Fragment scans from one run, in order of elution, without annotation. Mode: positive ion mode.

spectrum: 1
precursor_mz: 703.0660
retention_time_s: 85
mass: [216.060,292.997,347.117,378.118,397.009,419.049,471.021,489.030,511.021,512.033,513.005,538.928,551.977,626.996,627.013,683.214,685.060,703.075]
i: [5.60,3.42,11.20,3.42,5.44,3.74,6.07,27.54,50.88,3.74,6.85,7.93,5.13,3.58,8.65,3.58,9.49,100.00]

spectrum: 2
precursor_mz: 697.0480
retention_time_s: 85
mass: [158.077,215.050,257.177,483.006,487.109,493.016,503.987,505.004,506.005,506.998,522.965,581.674,621.012,662.000,679.049,680.031,681.069,697.049]
i: [6.26,6.26,5.99,7.30,13.29,5.21,26.86,100.00,5.21,7.30,9.38,5.47,5.47,9.38,5.47,7.82,9.12,9.91]

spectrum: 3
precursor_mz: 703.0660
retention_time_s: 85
mass: [274.993,416.909,418.960,461.060,510.995,511.032,511.985,512.024,512.097,525.066,551.044,603.959,605.007,612.957,627.025,685.064,686.080,703.076]
i: [3.67,3.13,3.00,4.22,5.85,22.61,3.67,3.00,3.27,3.40,10.21,5.17,5.72,5.58,11.03,11.71,5.44,100.00]

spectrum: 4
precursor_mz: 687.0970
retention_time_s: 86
mass: [141.068,232.156,259.025,284.063,301.886,431.235,475.044,477.035,495.019,495.036,495.055,496.017,496.045,497.008,497.036,499.474,516.869,687.094]
i: [5.13,4.20,4.66,4.66,7.70,5.60,4.43,6.53,32.18,100.00,68.90,5.83,22.73,4.43,4.90,4.66,6.53,10.26]

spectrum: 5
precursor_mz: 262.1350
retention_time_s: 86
mass: [83.085,96.044,97.029,112.114,115.038,127.039,144.065,145.073,162.078,226.144,244.155,245.158]
i: [3.09,12.82,15.45,6.00,4.71,6.68,16.35,3.40,8.00,8.36,100.00,7.04]

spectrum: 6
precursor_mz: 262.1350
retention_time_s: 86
mass: [96.045,97.029,112.112,115.044,126.055,127.043,144.066,162.077,226.144,244.154,245.161]
i: [11.46,12.98,6.15,3.64,3.22,4.99,14.60,5.83,9.98,100.00,8.78]

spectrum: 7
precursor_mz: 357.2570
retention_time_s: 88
mass: [96.080,100.114,114.093,115.090,128.066,128.076,131.118,133.089,140.076,170.117,175.120,196.169,206.119,213.190,224.129,241.155,242.157,258.187]
i: [12.09,26.71,100.00,6.57,5.67,9.40,10.00,5.67,12.24,5.82,6.41,8.81,11.49,9.38,25.66,19.25,6.12,7.61]

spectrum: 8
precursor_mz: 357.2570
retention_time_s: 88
mass: [96.077,100.076,100.110,101.119,114.091,128.067,129.077,131.116,131.125,224.126,224.140,225.138,230.227,241.157,242.155,258.185,322.254,340.262]
i: [6.32,7.21,25.29,8.83,100.00,5.29,7.35,5.42,24.58,9.41,21.77,9.85,7.21,25.73,5.88,11.32,5.59,6.41]

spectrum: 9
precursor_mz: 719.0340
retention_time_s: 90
mass: [216.067,253.011,253.020,424.070,468.948,485.946,489.028,491.028,506.012,525.972,526.979,527.005,527.993,528.208,616.002,627.141,701.024,719.025]
i: [25.28,15.61,31.90,17.10,26.76,15.61,29.74,22.30,24.52,28.23,98.85,53.61,32.70,17.10,23.78,17.10,51.28,100.00]

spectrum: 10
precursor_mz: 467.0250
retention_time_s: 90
mass: [198.944,208.094,252.999,274.982,274.998,275.994,292.987,319.011,347.000,348.986,351.032,361.110,391.005,448.981,449.023,449.041,450.033]
i: [5.40,3.37,6.12,100.00,42.90,8.42,3.90,3.72,3.05,3.81,3.63,5.40,6.38,3.63,15.11,18.14,6.29]

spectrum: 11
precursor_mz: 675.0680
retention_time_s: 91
mass: [307.966,333.080,391.016,417.941,441.106,462.998,465.010,482.039,483.004,483.023,483.058,483.103,483.236,483.998,484.013,484.026,484.067,484.086]
i: [5.78,5.03,7.29,6.79,5.03,6.03,13.82,7.04,37.08,100.00,5.28,10.05,6.28,8.54,8.54,5.78,10.80,9.30]

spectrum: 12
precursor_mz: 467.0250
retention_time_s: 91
mass: [100.115,186.122,237.039,253.008,253.019,274.985,275.977,275.993,292.994,390.985,395.151,449.028,449.047]
i: [4.18,3.41,3.70,6.61,3.99,100.00,5.15,4.53,8.07,7.84,3.83,17.86,7.62]

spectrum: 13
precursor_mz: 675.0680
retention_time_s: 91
mass: [238.039,340.033,366.114,465.016,473.064,482.016,482.993,483.017,484.027,484.224,511.005,612.969,630.064]
i: [4.89,4.07,5.84,14.61,3.26,5.84,11.13,100.00,4.25,3.53,3.26,5.16,3.94]

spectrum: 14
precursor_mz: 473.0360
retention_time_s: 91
mass: [199.081,219.022,219.030,237.039,238.039,241.015,259.019,260.020,269.155,281.006,282.004,299.011,299.019,353.009,398.016,455.051,456.070]
i: [3.76,13.54,6.67,100.00,15.99,7.03,97.66,5.58,3.47,8.86,4.04,11.02,4.22,3.56,3.18,12.73,5.30]

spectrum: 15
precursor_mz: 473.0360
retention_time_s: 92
mass: [100.113,160.986,219.031,223.986,237.037,238.171,258.996,259.016,259.026,260.019,280.999,353.024,354.188,397.009,430.123,455.046,455.066,456.063]
i: [8.78,5.85,13.93,5.36,100.00,6.46,5.12,54.54,31.93,8.78,14.62,7.03,6.09,15.08,5.36,22.42,10.60,5.36]

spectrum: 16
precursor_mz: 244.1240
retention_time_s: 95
mass: [69.037,83.085,84.045,96.042,96.048,97.030,97.036,98.034,98.060,112.114,114.093,115.040,126.058,127.041,144.063,162.077,172.091,226.144]
i: [20.78,25.60,12.66,22.03,42.18,100.00,26.62,11.23,21.19,27.35,16.07,47.46,12.63,25.64,33.86,16.07,13.40,14.03]

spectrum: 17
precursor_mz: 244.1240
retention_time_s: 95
mass: [55.061,94.067,96.047,97.030,98.031,100.085,112.111,115.041,126.053,126.063,127.037,127.042,144.065,148.108,162.078,225.247,226.139,226.149]
i: [8.90,7.19,51.26,100.00,9.53,8.75,22.50,18.60,13.37,7.71,14.74,33.56,61.65,6.25,17.34,7.66,13.77,7.74]

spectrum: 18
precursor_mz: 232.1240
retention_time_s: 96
mass: [72.043,72.048,83.086,83.093,85.030,114.056,132.067,214.145,215.149]
i: [6.96,8.22,6.49,3.16,11.69,27.93,39.75,100.00,6.09]

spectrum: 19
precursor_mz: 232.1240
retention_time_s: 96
mass: [55.058,72.045,83.084,85.027,85.036,114.057,132.067,132.077,214.145,215.145,215.156]
i: [4.03,19.95,6.72,22.09,7.51,38.26,27.56,3.78,100.00,7.21,5.21]

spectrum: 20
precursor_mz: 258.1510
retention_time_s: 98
mass: [72.047,96.084,100.076,111.050,112.112,114.091,114.101,115.095,115.101,155.063,178.126,186.068,186.076,187.070,187.083,206.113,215.095,229.115]
i: [4.44,17.77,21.24,14.60,20.62,100.00,16.32,15.16,5.40,4.66,9.97,29.27,19.85,4.34,5.64,4.77,6.61,12.35]

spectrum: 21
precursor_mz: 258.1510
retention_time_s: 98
mass: [69.072,72.082,79.054,83.087,96.075,96.082,100.073,111.050,112.114,114.087,114.095,115.090,115.098,178.124,182.079,186.069,213.156,229.128]
i: [6.85,3.98,4.26,6.85,6.58,4.23,7.01,7.22,13.85,30.79,100.00,4.26,6.29,5.27,6.67,50.44,4.72,7.22]

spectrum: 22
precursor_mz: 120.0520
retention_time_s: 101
mass: [77.040,78.043,91.052,91.059,103.055,115.916,117.053,117.065,118.067]
i: [100.00,5.37,19.23,53.27,41.28,4.03,5.82,4.03,4.47]

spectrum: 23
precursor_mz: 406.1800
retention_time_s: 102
mass: [100.112,110.050,114.124,138.056,140.008,142.126,144.067,227.151,235.006,243.012,244.162,245.158,245.169,259.141,262.164,293.123,308.123,320.943]
i: [6.13,7.36,6.13,8.59,10.43,10.74,6.44,6.44,7.67,7.36,100.00,9.51,10.43,6.75,6.75,6.44,7.06,8.28]

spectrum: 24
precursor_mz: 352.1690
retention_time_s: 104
mass: [100.108,143.038,146.119,157.099,166.067,192.966,216.907,235.142,237.019,253.106,276.131,279.154,280.169,281.162,292.134,292.164,308.105,323.205]
i: [4.39,4.82,4.61,5.92,9.00,4.82,5.48,5.70,7.02,5.04,4.61,5.26,100.00,4.61,5.26,32.79,5.92,4.82]

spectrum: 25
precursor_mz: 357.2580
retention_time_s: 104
mass: [96.088,100.111,114.093,115.091,115.098,128.071,128.080,131.114,131.121,178.118,206.111,224.122,224.134,227.179,241.156,244.204,323.171,330.160]
i: [7.91,9.41,100.00,7.31,5.67,11.52,5.00,5.05,13.70,6.57,10.30,10.55,12.73,13.28,26.71,6.12,7.76,5.22]

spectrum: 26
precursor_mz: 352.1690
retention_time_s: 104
mass: [113.022,130.042,145.062,150.060,202.034,204.065,217.018,239.881,242.091,250.063,263.134,274.102,280.164,281.163,281.175,292.160,292.179,309.196]
i: [6.99,5.08,6.78,8.26,4.24,8.69,5.29,6.78,5.29,4.45,4.45,5.51,100.00,9.36,25.95,52.73,20.13,9.95]

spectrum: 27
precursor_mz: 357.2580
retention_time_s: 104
mass: [96.078,100.075,100.113,111.048,114.089,114.095,115.094,128.070,128.076,140.070,196.133,207.120,213.196,224.131,241.155,255.169,314.115,322.249]
i: [9.20,11.73,16.06,16.53,34.89,100.00,15.69,9.41,7.75,6.90,10.67,6.48,16.10,29.93,43.51,7.11,11.30,10.25]

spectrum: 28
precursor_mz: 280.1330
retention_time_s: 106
mass: [95.070,98.060,123.066,125.050,145.095,148.072,149.026,153.040,168.107,170.079,173.058,173.988,201.047,202.053,203.047,203.146,221.163,235.111]
i: [5.40,3.65,7.59,4.53,4.82,8.61,7.01,3.79,3.65,3.79,7.59,3.50,38.42,100.00,3.65,3.65,11.68,7.01]

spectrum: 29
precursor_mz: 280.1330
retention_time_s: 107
mass: [121.081,128.107,130.021,130.059,134.062,139.087,160.065,167.119,201.042,201.052,202.051,202.060,203.054,212.101,222.073,222.081,262.147,263.164]
i: [6.27,8.06,8.06,4.92,9.17,6.71,5.37,5.37,14.68,42.56,100.00,38.15,5.37,9.40,5.37,5.15,9.63,9.63]

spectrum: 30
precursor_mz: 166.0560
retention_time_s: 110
mass: [77.039,79.056,79.060,84.961,91.049,91.054,103.055,103.064,104.060,107.050,120.082,121.082,121.088]
i: [24.04,4.65,3.76,13.60,4.16,8.94,100.00,16.14,8.27,8.03,90.38,4.10,5.39]

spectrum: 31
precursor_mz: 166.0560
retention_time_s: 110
mass: [77.039,77.046,79.061,84.960,91.051,93.071,103.055,104.056,107.048,118.062,118.068,120.080,121.087]
i: [10.99,8.03,4.97,16.92,7.17,3.94,100.00,6.59,7.68,4.08,3.69,71.88,6.19]

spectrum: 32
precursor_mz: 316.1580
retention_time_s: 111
mass: [100.102,100.110,100.115,102.054,112.114,128.072,140.072,154.118,155.003,158.048,172.126,177.099,184.135,186.094,189.039,214.108,240.051,255.097]
i: [10.85,22.17,8.75,12.05,100.00,9.59,8.44,8.44,11.75,14.16,12.26,10.24,32.91,9.94,8.73,8.44,12.95,9.94]

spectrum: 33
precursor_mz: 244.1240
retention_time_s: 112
mass: [69.036,83.084,83.090,84.044,96.044,97.029,98.058,102.060,110.099,114.091,115.040,126.054,127.039,144.065,162.077,162.083,226.142,226.152]
i: [4.32,5.81,6.86,5.88,25.81,100.00,4.83,4.59,4.09,4.27,25.22,7.75,23.20,54.09,9.36,5.78,10.76,7.27]

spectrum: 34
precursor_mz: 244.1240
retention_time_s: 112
mass: [55.055,69.035,83.082,83.089,84.045,96.045,97.028,98.060,112.109,112.117,114.094,115.039,126.055,127.037,127.046,144.066,162.076,226.145]
i: [7.04,10.50,8.87,7.23,10.47,30.72,100.00,6.22,8.48,7.75,4.26,25.93,6.70,14.11,6.83,62.85,11.70,15.71]

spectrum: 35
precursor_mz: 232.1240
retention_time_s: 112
mass: [72.045,83.084,83.090,85.030,114.056,132.066,214.145,215.145]
i: [15.54,8.69,6.36,20.32,32.59,46.19,100.00,3.62]

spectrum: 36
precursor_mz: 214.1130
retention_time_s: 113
mass: [55.056,67.056,72.046,73.057,79.055,83.090,84.046,85.029,87.047,96.047,107.047,114.057,116.073,125.121,132.067,132.076,133.066,137.039]
i: [13.35,7.28,35.42,9.47,13.35,16.70,13.61,88.18,13.35,29.37,9.47,100.00,16.50,8.01,53.96,12.81,19.08,8.01]

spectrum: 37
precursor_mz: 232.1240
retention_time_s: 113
mass: [72.045,83.086,85.030,114.056,132.065,214.144,215.148]
i: [22.53,12.49,23.46,27.54,39.82,100.00,10.97]

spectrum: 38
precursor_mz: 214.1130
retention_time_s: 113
mass: [69.030,72.043,72.047,81.046,83.086,83.091,85.025,85.031,85.036,86.060,87.049,101.982,114.055,114.060,132.063,132.072,136.114,167.013]
i: [9.87,20.97,42.90,9.87,38.01,11.49,27.77,56.46,20.21,10.90,10.64,11.43,41.35,100.00,54.69,46.33,10.90,13.24]

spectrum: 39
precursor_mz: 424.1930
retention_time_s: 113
mass: [126.052,144.069,226.153,244.155,244.175,245.157,245.174,353.190,361.913,406.203,406.218,407.218,424.198]
i: [3.28,7.34,9.80,100.00,10.89,9.36,4.29,4.68,3.20,9.36,9.42,11.63,3.55]

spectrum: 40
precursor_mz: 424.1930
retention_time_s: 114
mass: [97.025,178.123,181.063,186.083,226.146,226.158,244.154,245.156,245.169,296.165,325.176,335.178,364.203,388.206,406.208,407.208]
i: [4.02,4.86,3.45,3.36,15.50,4.29,100.00,7.23,8.67,3.74,3.17,4.20,3.83,4.39,25.78,8.40]

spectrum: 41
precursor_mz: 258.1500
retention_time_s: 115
mass: [96.084,97.068,114.089,114.096,115.097,150.093,186.069,187.067,187.078,206.122,215.098,229.113]
i: [6.67,3.53,40.04,29.15,3.05,3.02,100.00,6.38,4.96,3.70,14.60,11.48]

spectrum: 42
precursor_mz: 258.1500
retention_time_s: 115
mass: [96.080,97.061,111.041,112.118,114.092,128.076,179.121,186.068,206.119,215.094,229.112]
i: [9.03,3.86,6.48,6.02,66.41,4.07,3.75,100.00,7.89,10.96,16.75]

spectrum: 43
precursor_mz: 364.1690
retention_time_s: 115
mass: [114.055,120.014,132.066,142.087,151.057,157.087,191.062,199.020,214.145,215.140,215.149,215.163,232.168,234.167,282.109,346.180,347.173,348.196]
i: [5.62,14.14,18.09,5.82,4.99,4.99,6.03,5.20,100.00,5.82,8.11,7.07,10.19,4.99,5.20,33.28,5.62,6.24]

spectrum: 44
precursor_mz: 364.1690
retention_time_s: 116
mass: [112.116,132.137,142.110,177.064,184.066,196.121,196.140,214.145,215.144,215.157,224.147,225.029,232.169,233.077,235.137,304.107,346.181,348.227]
i: [10.74,10.60,9.30,9.82,8.53,10.60,29.13,100.00,20.13,10.11,14.73,11.11,12.66,18.35,10.08,8.78,18.60,9.82]

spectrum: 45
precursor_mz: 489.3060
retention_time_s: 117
mass: [114.095,123.094,139.075,204.998,214.136,214.152,215.150,223.150,232.154,232.166,244.150,258.184,300.106,310.070,325.126,358.069,373.170,446.229]
i: [8.07,9.15,6.99,7.80,9.69,48.97,11.03,9.15,100.00,53.86,9.95,7.26,6.99,14.53,9.42,6.19,8.88,8.34]

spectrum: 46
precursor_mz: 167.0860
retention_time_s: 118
mass: [67.050,69.048,70.073,77.044,81.068,84.959,84.965,93.072,100.080,105.032,107.069,109.073,119.076,121.056,131.064,149.105,150.133]
i: [6.02,7.53,7.23,17.47,5.42,100.00,49.71,8.73,12.05,6.32,5.42,9.04,5.72,5.42,5.42,5.42,5.42]

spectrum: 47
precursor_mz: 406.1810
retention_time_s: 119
mass: [162.076,226.143,244.154,244.170,245.155,245.171]
i: [8.96,5.36,100.00,16.52,5.98,3.99]

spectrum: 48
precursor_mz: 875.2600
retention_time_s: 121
mass: [326.074,437.094,453.016,488.140,525.867,547.184,569.664,601.254,632.171,632.210,632.655,687.173,722.193,722.722,723.190,785.223,795.265,875.253]
i: [4.79,2.30,1.98,4.41,2.36,2.62,3.42,2.04,10.16,2.30,1.92,2.17,4.86,1.98,1.85,2.04,3.20,100.00]

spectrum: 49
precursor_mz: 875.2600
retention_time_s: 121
mass: [145.060,254.055,326.077,398.095,479.113,500.697,555.181,569.149,576.051,587.025,632.671,722.207,722.692,785.241,785.712,785.734,794.240,797.225]
i: [83.78,22.51,36.03,22.51,35.12,25.22,28.83,75.65,26.12,31.53,100.00,34.23,36.94,27.01,23.98,30.05,35.12,24.32]

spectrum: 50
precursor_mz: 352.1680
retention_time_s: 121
mass: [123.095,137.075,149.075,222.101,235.144,280.164,280.185,281.173,289.167,292.161,292.174,293.162,293.199,306.176,324.154]
i: [4.16,6.49,6.29,3.58,3.20,100.00,5.04,6.29,3.20,24.41,19.91,9.48,3.00,4.36,3.10]

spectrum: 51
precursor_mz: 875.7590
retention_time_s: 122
mass: [145.047,176.066,223.051,308.114,373.170,384.997,433.266,481.130,525.592,566.211,633.309,665.055,722.703,772.708,785.728,795.081,856.142,867.278]
i: [36.74,42.85,38.77,40.82,46.95,40.82,42.85,48.97,48.97,40.82,38.77,59.18,100.00,40.82,85.69,38.77,40.82,59.18]

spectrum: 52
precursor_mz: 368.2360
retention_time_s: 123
mass: [125.073,128.067,152.104,191.022,222.160,238.145,238.158,239.139,255.160,266.190,278.198,295.218,296.201,297.195,297.214,309.231,325.231,325.243]
i: [6.43,6.09,6.26,6.77,12.73,80.47,26.66,6.94,7.36,9.64,6.94,6.94,100.00,19.14,7.73,6.77,9.47,6.60]

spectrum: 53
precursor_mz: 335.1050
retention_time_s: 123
mass: [112.058,113.070,121.092,124.090,132.043,141.070,152.110,158.996,162.064,172.863,191.122,209.158,218.053,219.114,228.062,240.103,254.154,263.116]
i: [43.42,34.22,31.58,39.48,32.90,77.64,35.52,39.48,30.26,42.10,38.16,34.22,34.22,55.28,31.58,51.32,31.58,100.00]

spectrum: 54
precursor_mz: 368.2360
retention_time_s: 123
mass: [140.105,151.049,151.095,169.137,178.136,211.113,238.139,238.152,266.179,267.170,268.214,280.153,280.196,295.162,296.197,297.201,351.170,351.185]
i: [12.43,8.28,7.59,12.66,16.80,12.43,33.45,54.05,7.59,21.86,9.89,13.11,9.20,13.34,100.00,13.81,12.19,7.82]

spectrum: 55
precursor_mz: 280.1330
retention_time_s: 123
mass: [121.036,133.058,147.041,148.039,149.022,149.030,163.068,165.065,174.054,176.043,193.144,201.047,202.051,208.136,214.086,230.061,234.079,234.151]
i: [38.11,14.76,19.93,18.82,89.89,26.93,15.13,17.35,35.44,24.88,14.03,44.62,100.00,23.99,15.13,16.61,15.51,17.72]

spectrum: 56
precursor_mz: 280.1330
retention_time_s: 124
mass: [94.068,108.053,121.078,121.990,127.059,133.068,148.041,149.021,149.029,163.132,174.051,193.091,200.048,201.043,201.052,201.095,202.056,208.125]
i: [14.11,14.43,12.14,26.57,10.17,15.42,14.69,31.42,50.22,14.76,27.22,10.83,12.47,33.04,52.83,10.83,100.00,16.40]

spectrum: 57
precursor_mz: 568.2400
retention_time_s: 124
mass: [109.030,114.128,127.041,128.073,226.143,226.154,227.154,244.156,262.169,263.162,263.172,361.087,382.040,386.053,389.080,417.039,425.227,550.252]
i: [6.90,11.49,12.00,10.47,8.17,8.43,8.43,100.00,15.33,11.23,11.49,7.41,17.62,8.17,13.54,7.15,13.54,45.72]

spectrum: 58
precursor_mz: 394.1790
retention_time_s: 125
mass: [85.032,127.039,132.066,134.091,155.135,177.998,196.135,196.149,214.148,215.149,228.163,232.164,232.173,244.155,313.159,323.157,376.202,377.203]
i: [17.74,7.37,20.79,10.96,12.48,8.13,45.56,6.99,100.00,17.65,8.32,9.64,8.84,22.33,11.72,22.88,33.45,14.34]

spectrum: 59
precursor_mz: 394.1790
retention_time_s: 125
mass: [100.114,110.071,114.052,114.062,128.044,132.065,139.066,196.126,196.136,214.137,214.144,226.146,232.156,244.157,261.064,292.175,322.142,376.199]
i: [6.05,5.55,14.62,7.04,5.55,13.11,5.55,12.87,42.58,33.35,100.00,6.05,31.88,18.82,7.06,5.55,7.90,37.13]

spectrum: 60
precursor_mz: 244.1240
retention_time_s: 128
mass: [69.038,83.085,83.092,85.029,96.045,97.029,112.111,113.116,114.094,115.041,126.056,127.041,144.066,162.077,178.119,178.127,226.144,226.156]
i: [4.52,6.16,7.13,7.26,100.00,27.73,8.14,5.78,5.05,13.43,9.45,5.14,36.45,11.99,5.70,8.11,12.57,8.87]

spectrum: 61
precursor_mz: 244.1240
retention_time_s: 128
mass: [69.037,83.085,85.038,96.045,97.027,97.034,97.048,100.075,112.110,112.118,115.040,133.050,144.067,145.069,162.082,178.119,178.128,226.148]
i: [8.47,9.74,3.45,100.00,16.31,13.12,6.40,8.44,10.42,12.95,9.39,4.13,25.59,4.98,8.49,7.34,5.60,18.47]

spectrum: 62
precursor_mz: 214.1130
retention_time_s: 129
mass: [55.055,72.045,81.070,83.086,84.046,85.029,86.060,96.046,98.096,110.098,114.056,115.043,115.060,132.066,196.135]
i: [12.37,44.07,3.46,38.18,4.12,44.43,6.11,5.45,6.42,3.20,100.00,3.39,3.56,51.32,5.85]

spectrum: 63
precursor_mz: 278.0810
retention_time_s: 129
mass: [128.049,145.076,146.060,146.068,201.048,214.101,260.107]
i: [7.73,3.35,36.38,14.69,100.00,5.55,4.57]

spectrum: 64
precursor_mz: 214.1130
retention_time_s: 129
mass: [55.053,55.059,69.038,72.044,72.049,83.086,84.088,85.029,86.057,86.064,96.051,98.096,110.099,114.055,114.061,115.043,132.066,196.136]
i: [12.53,7.03,3.28,62.19,20.36,45.70,3.87,46.18,4.83,5.57,5.04,7.38,3.46,100.00,22.26,3.90,50.88,5.76]

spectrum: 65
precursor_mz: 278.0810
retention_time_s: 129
mass: [128.048,145.080,146.062,179.095,201.047,214.091]
i: [4.29,3.53,38.18,4.32,100.00,3.29]

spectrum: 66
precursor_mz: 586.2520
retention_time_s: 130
mass: [97.028,226.144,244.156,244.168,245.154,246.135,262.144,262.163,351.110,406.195,406.209,413.795,457.141,458.273,568.265,569.261,569.275]
i: [4.73,12.25,87.16,17.71,3.99,5.76,4.92,3.90,5.20,5.54,9.08,3.62,3.06,3.81,100.00,21.44,11.40]

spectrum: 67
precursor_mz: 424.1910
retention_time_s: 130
mass: [226.144,244.154,245.153,245.165,262.174,406.209,406.232,407.212,407.271]
i: [5.67,100.00,3.60,8.18,3.41,42.80,3.03,11.11,3.63]

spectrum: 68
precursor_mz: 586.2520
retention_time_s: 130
mass: [178.123,179.121,226.147,244.154,244.176,245.162,262.160,262.177,295.992,369.060,406.199,447.240,566.608,568.257,568.281,569.268,586.259]
i: [4.21,4.11,9.05,100.00,3.44,14.44,6.85,5.37,3.06,3.27,7.27,3.58,3.16,87.21,18.12,37.79,4.87]

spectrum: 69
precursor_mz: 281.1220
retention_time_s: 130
mass: [106.069,107.050,110.095,112.112,112.121,134.057,134.066,134.099,148.081,150.076,152.087,176.076,192.071,200.120,235.145,236.171,239.100,264.174]
i: [13.06,34.94,10.80,22.50,13.42,37.92,44.48,15.58,18.35,14.58,15.33,22.34,14.82,10.80,100.00,17.33,11.30,12.31]

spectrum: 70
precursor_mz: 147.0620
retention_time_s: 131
mass: [55.017,60.989,65.033,65.037,77.038,78.037,79.048,79.052,91.051,94.068,104.050,105.074,106.067,107.071,120.082,130.066,131.058,132.057]
i: [3.63,9.68,3.63,13.67,3.83,4.03,6.10,9.99,4.03,6.25,4.23,5.65,100.00,3.83,4.03,4.84,3.83,3.83]

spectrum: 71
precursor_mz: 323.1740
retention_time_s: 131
mass: [98.071,116.076,123.101,125.125,165.096,167.074,167.082,169.105,179.079,180.081,193.104,251.139,252.149,271.112,280.160,294.183,294.219,323.173]
i: [9.21,11.09,10.75,12.28,6.31,11.92,10.10,9.38,100.00,12.45,7.51,88.13,11.43,9.55,40.31,8.87,10.41,42.36]

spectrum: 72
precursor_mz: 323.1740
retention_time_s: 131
mass: [98.095,115.953,124.119,144.070,149.025,152.109,167.078,167.087,168.115,179.080,195.162,217.100,241.059,251.142,263.134,263.185,280.162,281.163]
i: [4.51,4.39,5.47,6.16,5.52,13.04,23.29,9.52,5.39,100.00,6.52,6.27,6.40,64.60,7.52,5.64,26.37,5.01]

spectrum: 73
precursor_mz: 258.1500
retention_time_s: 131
mass: [70.071,72.085,86.101,96.084,111.045,112.114,114.091,114.099,114.128,119.053,128.070,128.107,129.110,131.054,175.122,186.072,199.030,241.207]
i: [6.68,5.51,5.94,13.24,6.99,8.16,100.00,25.32,36.13,6.15,6.89,9.58,10.28,6.25,7.10,6.51,5.80,7.74]

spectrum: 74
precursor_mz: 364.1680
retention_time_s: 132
mass: [132.066,214.144,215.149,232.154,346.186]
i: [8.29,100.00,7.65,13.50,17.71]

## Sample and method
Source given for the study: cover crops
Preparation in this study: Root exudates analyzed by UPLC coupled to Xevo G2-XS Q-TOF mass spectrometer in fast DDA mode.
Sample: material: root exudate
Project: CoverCrop RootExudates LCMS/MS DDA
